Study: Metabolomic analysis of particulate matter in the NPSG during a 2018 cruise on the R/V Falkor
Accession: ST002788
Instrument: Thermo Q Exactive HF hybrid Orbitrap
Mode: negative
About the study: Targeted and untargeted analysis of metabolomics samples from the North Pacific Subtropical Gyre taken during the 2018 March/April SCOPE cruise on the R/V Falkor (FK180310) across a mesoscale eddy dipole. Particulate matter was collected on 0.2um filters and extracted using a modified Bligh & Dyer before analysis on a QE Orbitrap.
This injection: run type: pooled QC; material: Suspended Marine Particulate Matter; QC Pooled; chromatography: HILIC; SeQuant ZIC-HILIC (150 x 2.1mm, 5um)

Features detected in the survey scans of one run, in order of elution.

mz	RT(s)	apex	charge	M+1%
95.979	1199	1.2e5	-	-
110.024	1199	1.1e5	-	-
259.920	1200	3.6e5	2	46
60.947	1200	3.5e5	-	-
300.895	1200	3.5e5	-	-
61.036	1200	3.1e5	-	-
325.892	1200	3.1e5	-	-
260.919	1200	1.6e5	-	-
60.870	1201	6.0e5	-	-
484.837	1201	4.9e5	-	-
292.906	1201	4.1e5	-	-
220.951	1201	2.2e5	-	-
247.931	1202	6.5e5	-	-
386.863	1202	1.3e5	-	-
248.928	1203	7.2e5	-	-
206.937	1203	3.6e5	-	-
365.885	1203	2.3e5	-	-
127.039	1203	2.3e5	-	-
76.958	1203	2.1e5	-	-
85.028	1203	1.5e5	-	-
158.976	1203	1.2e5	-	-
204.913	1203	1.1e5	-	-
273.926	1203	9.8e4	-	-
313.903	1204	4.7e5	-	-
419.868	1204	4.6e5	-	-
451.853	1204	4.0e5	2	39
504.835	1204	2.9e5	-	-
431.855	1204	2.1e5	-	-
432.856	1204	1.3e5	-	-
270.917	1205	3.2e5	-	-
182.923	1205	3.2e5	-	-
406.859	1205	2.6e5	-	-
842.723	1205	2.2e5	-	-
157.015	1205	2.2e5	-	-
591.804	1205	1.6e5	-	-
142.980	1205	1.5e5	-	-
540.808	1205	1.5e5	-	-
61.003	1205	4.1e5	-	-
61.027	1205	2.9e5	-	-
284.906	1206	2.8e5	-	-
380.872	1206	2.0e5	-	-
248.934	1206	1.5e5	-	-
399.371	1207	2.3e5	2	70
537.823	1207	2.3e5	-	-
80.964	1208	4.3e5	-	-
288.920	1208	3.5e5	-	-
251.422	1208	3.4e5	-	-
100.039	1208	2.2e5	-	-
274.926	1208	1.5e5	-	-
564.823	1208	1.2e5	-	-
225.969	1208	1.1e5	-	-
284.408	1209	3.7e5	-	-
216.089	1209	2.1e5	-	-
354.860	1209	2.0e5	-	-
123.019	1209	1.6e5	-	-
459.842	1209	1.6e5	-	-
508.836	1209	1.5e5	-	-
293.407	1209	1.5e5	-	-
365.376	1209	1.4e5	-	-
246.898	1210	5.9e5	-	-
352.863	1210	4.7e5	-	-
74.961	1210	3.7e5	-	-
288.888	1210	3.2e5	-	-
248.946	1210	2.8e5	-	-
89.013	1210	2.5e5	-	-
89.023	1210	1.9e5	-	-
140.933	1210	1.9e5	-	-
220.919	1211	2.5e5	-	-
248.895	1211	2.0e5	-	-
199.955	1211	1.5e5	-	-
590.803	1212	4.7e5	-	-
392.855	1212	3.2e5	-	-
379.875	1212	2.4e5	-	-
67.029	1212	2.2e5	-	-
485.839	1212	2.2e5	-	-
135.030	1212	1.7e5	-	-
191.057	1212	1.5e5	-	-
94.029	1212	1.5e5	-	-
81.045	1213	6.4e5	-	-
107.024	1213	5.9e5	-	-
75.008	1213	3.6e5	-	-
72.008	1213	2.1e5	-	-
423.866	1213	2.0e5	-	-
134.071	1213	1.3e5	-	-
142.040	1214	1.1e5	-	-
304.902	1214	4.8e5	-	-
353.896	1214	4.1e5	-	-
525.833	1214	2.8e5	-	-
96.959	1214	2.2e5	-	-
120.019	1214	1.4e5	-	-
81.014	1214	1.3e5	-	-
139.051	1214	1.2e5	-	-
110.024	1214	1.2e5	-	-
458.859	1215	5.8e5	-	-
500.816	1215	3.7e5	-	-
227.445	1215	2.5e5	-	-
82.974	1215	1.7e5	-	-
108.039	1215	1.7e5	-	-
177.947	1215	1.4e5	-	-
93.033	1216	3.0e5	-	-
135.055	1216	1.6e5	-	-
116.024	1217	2.5e5	-	-
353.877	1217	2.1e5	-	-
61.009	1217	1.9e5	-	-
108.056	1217	1.0e5	-	-
410.368	1218	7.2e5	-	-
286.891	1218	5.1e5	-	-
416.900	1218	2.0e5	-	-
84.008	1218	2.0e5	-	-
622.796	1218	1.6e5	-	-
61.037	1218	1.5e5	-	-
161.082	1218	1.2e5	-	-
540.808	1219	2.2e5	-	-
431.854	1219	2.0e5	-	-
675.280	1219	1.9e5	-	-
610.798	1219	1.8e5	-	-
482.872	1219	1.3e5	-	-
398.870	1220	3.5e5	-	-
287.924	1220	3.1e5	-	-
61.028	1220	1.6e5	-	-
443.854	1221	4.7e5	-	-
227.448	1221	3.1e5	-	-
186.972	1221	2.0e5	-	-
646.791	1221	1.5e5	-	-
337.889	1222	6.1e5	-	-
459.860	1222	2.0e5	-	-
237.932	1222	1.8e5	-	-
93.008	1222	4.1e5	-	-
251.919	1222	4.0e5	-	-
147.067	1222	3.6e5	-	-
380.890	1222	2.3e5	-	-
166.062	1222	2.2e5	-	-
190.073	1222	2.1e5	-	-
297.923	1222	1.6e5	-	-
94.029	1222	1.3e5	-	-
105.045	1223	7.1e5	-	-
130.040	1223	6.7e5	-	-
61.017	1223	5.5e5	-	-
149.046	1223	3.7e5	-	-
152.046	1223	3.6e5	-	-
133.040	1223	3.0e5	-	-
69.008	1223	2.9e5	-	-
89.013	1223	2.4e5	-	-
177.078	1223	2.3e5	-	-
164.046	1223	2.2e5	-	-
135.055	1223	2.1e5	-	-
792.244	1223	1.9e5	-	-
140.046	1223	1.8e5	-	-
376.882	1224	5.2e5	-	-
60.957	1224	3.3e5	-	-
711.433	1224	2.5e5	-	-
569.315	1225	4.2e5	-	-
599.833	1225	1.7e5	-	-
398.362	1225	1.4e5	-	-
150.030	1226	2.8e5	-	-
146.035	1226	2.6e5	-	-
747.788	1226	2.4e5	-	-
67.029	1226	2.1e5	-	-
845.226	1226	1.9e5	-	-
305.920	1226	1.6e5	-	-
90.009	1227	4.7e5	-	-
314.918	1227	3.4e5	-	-
630.795	1227	3.3e5	-	-
423.866	1227	1.9e5	-	-
720.769	1227	1.7e5	-	-
390.871	1228	6.6e5	-	-
463.351	1228	5.7e5	-	-
655.785	1228	4.1e5	-	-
622.796	1228	3.4e5	-	-
139.050	1228	2.4e5	-	-
527.330	1228	2.1e5	-	-
274.926	1228	2.1e5	-	-
133.059	1228	1.9e5	-	-
118.951	1228	1.7e5	-	-
434.844	1229	6.0e5	-	-
199.955	1229	2.4e5	-	-
380.871	1229	1.3e5	-	-
496.837	1229	5.8e5	-	-
516.333	1229	5.1e5	-	-
686.279	1229	4.3e5	-	-
580.814	1229	3.3e5	-	-
323.899	1229	3.3e5	-	-
246.942	1229	2.2e5	-	-
220.950	1229	2.0e5	-	-
630.833	1229	1.6e5	-	-
162.067	1230	4.0e5	-	-
629.784	1230	3.7e5	-	-
258.909	1230	3.0e5	-	-
768.737	1230	2.7e5	-	-
173.083	1230	1.5e5	-	-
150.066	1231	5.3e5	-	-
99.044	1231	2.6e5	-	-
211.953	1231	1.9e5	-	-
123.019	1231	1.4e5	-	-
202.073	1232	2.3e5	-	-
315.902	1232	1.9e5	-	-
164.977	1232	1.6e5	-	-
159.030	1233	1.1e5	-	-
115.075	1234	4.1e5	-	-
349.883	1234	2.4e5	-	-
708.768	1234	2.1e5	-	-
398.870	1234	2.0e5	-	-
496.337	1235	7.0e5	-	-
239.930	1235	2.9e5	-	-
641.823	1235	2.0e5	-	-
228.089	1235	1.3e5	-	-
682.768	1236	2.6e5	-	-
735.750	1237	3.1e5	-	-
409.855	1237	2.5e5	-	-
206.911	1237	2.0e5	-	-
451.343	1237	1.8e5	-	-
418.357	1237	1.7e5	-	-
598.796	1237	1.6e5	-	-
143.070	1237	1.6e5	-	-
833.727	1237	3.7e5	-	-
61.009	1237	2.1e5	-	-
220.919	1237	2.1e5	-	-
855.724	1238	2.6e5	-	-
692.783	1238	1.9e5	-	-
273.925	1239	2.2e5	-	-
727.760	1240	6.0e5	-	-
354.892	1240	3.9e5	-	-
140.046	1240	2.4e5	-	-
311.882	1240	2.1e5	-	-
699.774	1240	1.8e5	-	-
470.838	1241	6.4e5	-	-
523.820	1241	4.8e5	-	-
576.802	1241	4.5e5	-	-
728.264	1241	2.5e5	-	-
822.755	1241	2.5e5	-	-
101.060	1241	2.1e5	-	-
443.355	1242	6.2e5	-	-
716.757	1242	3.1e5	-	-
219.175	1242	2.0e5	-	-
370.883	1242	1.8e5	-	-
376.869	1243	3.0e5	-	-
683.775	1243	2.2e5	-	-
402.373	1243	1.9e5	-	-
238.913	1244	3.0e5	-	-
458.830	1244	2.8e5	-	-
161.046	1244	2.6e5	-	-
173.046	1244	2.6e5	-	-
730.784	1244	2.4e5	-	-
243.919	1244	2.4e5	-	-
564.797	1244	2.1e5	-	-
113.035	1244	1.9e5	-	-
351.874	1244	1.9e5	-	-
380.890	1244	1.8e5	-	-
94.029	1244	1.7e5	-	-
288.920	1244	1.5e5	-	-
534.817	1245	3.2e5	-	-
130.040	1245	6.7e5	-	-
90.009	1245	6.7e5	-	-
93.008	1245	6.6e5	-	-
133.051	1245	5.7e5	-	-
138.941	1245	5.2e5	-	-
409.357	1245	4.9e5	-	-
159.067	1245	4.9e5	-	-
147.067	1245	4.5e5	-	-
160.051	1245	4.1e5	-	-
119.024	1245	3.6e5	-	-
349.884	1245	3.2e5	-	-
116.024	1245	2.7e5	-	-
133.040	1245	2.6e5	-	-
198.078	1245	2.6e5	-	-
114.935	1245	2.4e5	-	-
146.072	1245	2.3e5	-	-
144.056	1245	2.3e5	-	-
89.013	1245	2.3e5	-	-
150.030	1245	1.9e5	-	-
676.111	1245	1.6e5	-	-
157.051	1246	4.8e5	-	-
486.855	1246	2.6e5	-	-
164.046	1246	2.5e5	-	-
60.974	1246	2.2e5	-	-
216.089	1246	2.2e5	-	-
99.044	1246	2.1e5	-	-
78.918	1246	2.0e5	-	-
69.008	1246	1.8e5	-	-
95.985	1246	1.8e5	-	-
717.446	1246	1.7e5	-	-
138.030	1246	1.5e5	-	-
629.782	1247	3.2e5	-	-
246.904	1247	2.7e5	-	-
735.746	1247	2.3e5	-	-
821.719	1247	2.3e5	-	-
211.953	1247	1.6e5	-	-
168.961	1248	3.0e5	-	-
270.918	1248	2.8e5	-	-
81.990	1248	1.8e5	-	-
674.776	1249	5.8e5	-	-
167.960	1249	5.1e5	-	-
694.767	1249	3.8e5	-	-
668.764	1249	3.6e5	-	-
356.874	1249	3.5e5	-	-
139.975	1249	2.1e5	-	-
724.088	1249	2.1e5	-	-
527.330	1249	2.0e5	-	-
540.806	1249	2.0e5	-	-
449.862	1249	1.9e5	-	-
199.170	1249	1.5e5	-	-
500.825	1250	7.0e5	-	-
651.782	1250	3.0e5	-	-
71.982	1250	2.5e5	-	-
190.073	1250	2.5e5	-	-
663.776	1250	2.2e5	-	-
644.297	1250	2.0e5	-	-
409.855	1251	3.7e5	-	-
363.861	1251	1.7e5	-	-
118.951	1251	1.6e5	-	-
60.870	1252	6.0e5	-	-
116.959	1252	5.0e5	-	-
182.931	1252	4.7e5	-	-
702.793	1252	4.3e5	-	-
288.896	1252	3.7e5	-	-
630.834	1252	2.3e5	-	-
564.796	1252	1.3e5	-	-
734.736	1253	6.4e5	-	-
61.002	1253	5.8e5	-	-
545.818	1253	4.3e5	-	-
606.784	1253	3.3e5	-	-
356.375	1253	3.0e5	-	-
897.704	1253	2.8e5	-	-
293.920	1253	2.3e5	-	-
185.976	1253	2.2e5	-	-
238.913	1253	1.9e5	-	-
325.904	1253	1.7e5	-	-
648.119	1253	6.0e5	-	-
187.062	1253	3.8e5	-	-
376.371	1253	3.7e5	-	-
618.809	1253	2.3e5	-	-
630.796	1253	2.0e5	-	-
641.825	1254	2.9e5	-	-
789.781	1254	2.8e5	-	-
312.876	1254	2.5e5	-	-
288.920	1254	1.9e5	-	-
504.859	1254	1.9e5	-	-
237.932	1255	2.7e5	-	-
524.869	1255	2.2e5	-	-
340.910	1255	1.5e5	-	-
676.110	1256	3.4e5	-	-
177.947	1256	3.2e5	-	-
191.958	1256	2.4e5	-	-
312.893	1256	2.0e5	-	-
164.977	1256	1.8e5	-	-
179.057	1256	1.6e5	-	-
162.067	1257	3.5e5	-	-
284.408	1257	3.3e5	-	-
172.062	1257	2.6e5	-	-
202.073	1257	2.4e5	-	-
152.046	1257	2.1e5	-	-
219.175	1257	2.0e5	-	-
674.268	1257	1.8e5	-	-
89.023	1257	1.6e5	-	-
662.774	1258	6.4e5	-	-
309.951	1258	5.9e5	-	-
99.044	1258	1.3e5	-	-
111.019	1259	4.3e5	-	-
125.035	1259	3.9e5	-	-
97.040	1259	3.7e5	-	-
96.008	1259	3.3e5	-	-
61.036	1259	2.4e5	-	-
177.078	1259	2.4e5	-	-
60.947	1259	2.3e5	-	-
80.916	1259	2.0e5	-	-
201.078	1259	1.8e5	-	-
461.838	1260	6.8e5	-	-
357.885	1260	6.7e5	-	-
123.970	1260	3.7e5	-	-
458.832	1260	3.1e5	-	-
418.841	1260	2.9e5	-	-
61.009	1260	2.0e5	-	-
99.005	1260	1.9e5	-	-
196.935	1260	1.7e5	-	-
284.899	1261	3.0e5	-	-
805.739	1261	2.8e5	-	-
621.286	1261	2.7e5	-	-
313.903	1261	2.1e5	-	-
274.926	1261	2.0e5	-	-
525.832	1261	1.8e5	-	-
302.891	1261	4.2e5	-	-
609.790	1262	6.1e5	-	-
724.088	1262	4.3e5	-	-
732.428	1262	2.9e5	-	-
664.309	1262	2.3e5	-	-
60.975	1262	1.7e5	-	-
549.319	1263	5.0e5	-	-
203.986	1263	4.3e5	-	-
845.726	1263	3.5e5	-	-
808.757	1263	3.0e5	-	-
482.872	1263	2.8e5	-	-
821.719	1263	2.4e5	-	-
101.060	1263	1.8e5	-	-
758.785	1264	3.4e5	-	-
719.096	1264	3.1e5	-	-
735.747	1264	2.1e5	-	-
715.755	1265	6.1e5	-	-
832.714	1265	5.9e5	-	-
516.832	1265	5.1e5	-	-
115.039	1265	3.1e5	-	-
